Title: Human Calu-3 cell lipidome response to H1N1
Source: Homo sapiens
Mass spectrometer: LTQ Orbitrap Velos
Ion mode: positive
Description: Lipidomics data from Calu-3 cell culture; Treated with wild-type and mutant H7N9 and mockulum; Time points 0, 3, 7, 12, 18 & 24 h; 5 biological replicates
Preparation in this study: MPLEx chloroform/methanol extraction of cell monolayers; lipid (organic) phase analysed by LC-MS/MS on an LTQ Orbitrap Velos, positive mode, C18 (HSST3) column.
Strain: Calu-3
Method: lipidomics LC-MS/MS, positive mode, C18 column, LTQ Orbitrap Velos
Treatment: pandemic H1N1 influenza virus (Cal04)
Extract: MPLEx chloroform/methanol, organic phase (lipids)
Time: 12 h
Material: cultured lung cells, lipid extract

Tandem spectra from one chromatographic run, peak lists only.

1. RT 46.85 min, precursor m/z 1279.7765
strong (>30%): 1227.887 1261.858 1263.103 1057.015 628.510 1247.864 1177.848 654.393 617.757 816.527 696.784 783.889 1234.820 1143.577
medium (5-30%): 931.031 332.778 950.689 1078.246 704.883 1033.415 349.332

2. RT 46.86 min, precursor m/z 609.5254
strong (>30%): 591.678 305.303 535.548 279.269 285.351 517.589 269.311
medium (5-30%): 267.227 219.161 507.507 339.293 565.646 341.366 287.298 409.415 353.405 573.796 521.551 536.290 553.557 551.599 147.114 203.205 453.479 435.522 483.531 293.116 213.145

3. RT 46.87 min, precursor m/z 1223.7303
strong (>30%): 612.324 611.367 613.420
medium (5-30%): 500.237 555.338 556.362 499.343 557.418 501.414
weak (<5%): 444.172

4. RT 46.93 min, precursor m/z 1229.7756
strong (>30%): 1171.290 1212.044 1026.832 1081.646 540.686 1213.099 1067.817 1072.976 1145.559 1125.672 916.804 938.900
medium (5-30%): 1167.816 674.539 948.678 856.796 1131.922 754.073 492.339 1017.827 366.165 758.980 588.074

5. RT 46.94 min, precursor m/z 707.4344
strong (>30%): 183.982 690.562
medium (5-30%): 691.483 184.997 482.355
weak (<5%): 311.359

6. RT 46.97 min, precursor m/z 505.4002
strong (>30%): 477.576 447.509 487.572 417.014 351.167 490.167
medium (5-30%): 281.986 315.869

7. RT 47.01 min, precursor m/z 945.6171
strong (>30%): 927.761 319.188 928.834 627.718 885.758
medium (5-30%): 592.089 641.385 761.609 688.859 362.193 913.693 926.589 630.149 321.039 601.755 901.103 703.583 902.696 874.138 640.512 447.195 714.174 551.475 487.506 363.239 631.340 808.291 889.664

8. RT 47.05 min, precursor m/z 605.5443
strong (>30%): 265.253 320.347 321.364 531.565 319.382 267.278 263.289 264.324
medium (5-30%): 268.313 266.225 247.234 137.164 246.228 530.595 135.072 302.298 250.259 177.211 341.360 151.062 163.141 165.154 548.574 179.158 175.182 193.192 269.284 161.107

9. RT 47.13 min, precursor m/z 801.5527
strong (>30%): 783.605 549.063 372.178
medium (5-30%): 723.470 740.221 765.790 715.325 681.460 703.617 780.649 755.511 219.198 184.057 784.334 772.932 745.400 459.938
weak (<5%): 340.980

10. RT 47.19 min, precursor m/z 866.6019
strong (>30%): 848.656 847.278 603.453 207.879 497.752 347.342 545.473 473.080 593.145 834.372
medium (5-30%): 624.359 823.468 784.378 692.330 184.086 609.544 336.930 415.195 788.922 790.568

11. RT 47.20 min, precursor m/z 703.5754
strong (>30%): 183.986
medium (5-30%): 685.810 676.520 463.155 630.464 280.962 536.261 484.374
weak (<5%): 453.413 585.025 185.063 406.161

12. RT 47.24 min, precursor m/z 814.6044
strong (>30%): 184.127 716.650 796.658
medium (5-30%): 671.757 560.619 778.984 784.495 550.599 788.412 555.362 806.396 546.411 378.333 613.637 770.731 596.323 717.468
weak (<5%): 581.467

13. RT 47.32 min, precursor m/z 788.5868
strong (>30%): 183.975 770.643
medium (5-30%): 690.892 504.449 602.614 603.539 570.425 630.245 288.049 662.108 336.116 522.685 760.549 744.778 594.561 503.266 701.722 753.200
weak (<5%): 499.309

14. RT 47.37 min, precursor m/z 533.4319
strong (>30%): 379.405 307.151
medium (5-30%): 528.070 473.851 309.240 283.192 249.265 516.355

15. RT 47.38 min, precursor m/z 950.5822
strong (>30%): 690.488 691.563
medium (5-30%): 689.427 932.717 369.214 708.560
weak (<5%): 341.309 665.310

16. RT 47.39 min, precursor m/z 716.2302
strong (>30%): 183.953
medium (5-30%): 698.570 185.086 575.668 699.641
weak (<5%): 574.669 503.392 657.362 655.418 656.325 679.193

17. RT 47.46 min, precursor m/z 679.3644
strong (>30%): 184.073
medium (5-30%): 549.313 185.077 493.249 125.000
weak (<5%): 605.374 437.188

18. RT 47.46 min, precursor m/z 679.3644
strong (>30%): 661.602 623.461 567.320
medium (5-30%): 337.195 309.136 663.313 184.168 514.520 607.565 541.518 576.429 656.027 412.325 495.234

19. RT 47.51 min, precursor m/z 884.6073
strong (>30%): 884.608
medium (5-30%): 722.554 184.073
weak (<5%): 723.558 365.106

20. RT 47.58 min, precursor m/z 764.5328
strong (>30%): 579.539 666.488 184.032
medium (5-30%): 705.601 578.516 745.946 623.555 509.393 577.594 721.560 510.478
weak (<5%): 550.453 506.600 581.572

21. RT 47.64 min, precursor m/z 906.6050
strong (>30%): 287.034 819.784 888.715 848.698 889.575 847.876
medium (5-30%): 843.432 738.577 429.067 818.564 809.311 625.695 603.633 815.228 643.446 734.893 781.908 833.012 627.388 206.905 884.646 828.819 625.041 575.702 821.617 602.650 778.711 604.313

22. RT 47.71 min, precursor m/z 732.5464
strong (>30%): 184.031
medium (5-30%): 185.015 186.068 715.724
weak (<5%): 495.592 673.492 670.410 716.849 449.517 509.661 484.386 493.273 478.689 661.423

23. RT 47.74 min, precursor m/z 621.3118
strong (>30%): 104.107 621.311
medium (5-30%): 509.182 433.152 184.073 271.207 105.110 341.011 279.113 324.976 453.120 603.520 557.561 416.821
weak (<5%): 344.206 137.960

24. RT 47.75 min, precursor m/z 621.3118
strong (>30%): 565.338 509.268
medium (5-30%): 335.217 271.141 433.145 215.097 241.211 604.530 453.164 295.056 603.420
weak (<5%): 543.318 223.132 566.025 243.177

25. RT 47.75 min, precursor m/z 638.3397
strong (>30%): 582.274 619.812
medium (5-30%): 620.504 327.079 299.221 268.154 284.832 300.169 345.325 599.637 194.847 427.405 595.834
weak (<5%): 298.019 359.203 203.911 581.324 264.122 577.533 505.381

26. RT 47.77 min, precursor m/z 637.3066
strong (>30%): 581.337
medium (5-30%): 450.357 325.228 345.238 623.958 342.106 319.124 525.366 221.189 622.446 337.199 317.099 327.332 477.134 608.369 227.180 593.854
weak (<5%): 157.076 317.836 589.670 276.089

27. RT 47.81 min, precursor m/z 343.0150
strong (>30%): 343.014 326.969
medium (5-30%): 243.150 328.067
weak (<5%): 325.252 231.138 307.327 273.120 287.200 199.210

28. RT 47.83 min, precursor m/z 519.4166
strong (>30%): 501.603 459.425 475.441 281.057 413.274 284.068 461.171 484.286 491.297
medium (5-30%): 479.118 503.270 239.182 320.270 423.427 504.140 349.275 449.251 387.166 487.508 234.030 246.817 173.012

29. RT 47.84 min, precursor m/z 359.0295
strong (>30%): 298.180 191.195 329.264 281.325 341.139 157.098 303.196
medium (5-30%): 164.986 267.141 107.002 261.095 159.098

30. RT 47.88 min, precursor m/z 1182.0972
strong (>30%): 1165.069 700.805 1160.877
medium (5-30%): 1163.857 779.589 1065.868 875.691 1053.967 573.277 752.360 867.770 571.839 1029.126 827.828 1136.796
weak (<5%): 1036.884 601.129
